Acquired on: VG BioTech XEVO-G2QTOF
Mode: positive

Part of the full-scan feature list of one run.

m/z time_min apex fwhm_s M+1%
182.192 11.55 3.9e2 1 -
422.299 11.55 3.1e2 1 -
653.288 11.55 2.7e2 2 -
591.378 11.55 2.7e2 1 -
459.307 11.55 3.2e2 2 -
422.307 11.55 3.1e2 1 -
623.274 11.55 3.0e2 1 -
104.106 11.56 3.9e2 1 -
429.233 11.56 2.9e2 1 -
249.207 11.56 4.6e2 1 -
629.268 11.56 4.3e2 1 -
609.314 11.56 6.3e2 0 -
503.332 11.56 3.2e2 0 -
234.020 11.57 3.2e2 1 -
289.141 11.57 4.7e2 6 -
229.142 11.57 6.4e2 4 17
217.105 11.57 4.1e2 5 -
310.313 11.57 4.9e2 1 -
429.240 11.57 4.7e2 1 34
231.103 11.58 4.2e2 1 -
173.079 11.58 2.8e2 1 -
547.357 11.59 3.3e2 1 -
231.099 11.59 4.7e2 1 -
609.304 11.59 4.1e2 1 -
391.285 11.59 3.8e2 2 -
182.191 11.59 4.4e2 5 -
233.080 11.59 5.7e2 3 -
442.286 11.60 2.8e2 2 -
158.094 11.60 2.7e2 3 -
449.197 11.60 2.7e2 1 -
285.298 11.60 3.7e2 1 -
376.216 11.60 3.1e2 1 -
170.097 11.61 5.8e2 1 -
215.127 11.61 6.3e2 4 -
449.198 11.61 3.9e2 1 -
338.341 11.61 3.1e2 2 -
231.096 11.61 3.3e2 1 -
249.205 11.61 3.4e2 2 -
422.305 11.62 3.3e2 1 -
459.304 11.62 3.1e2 0 -
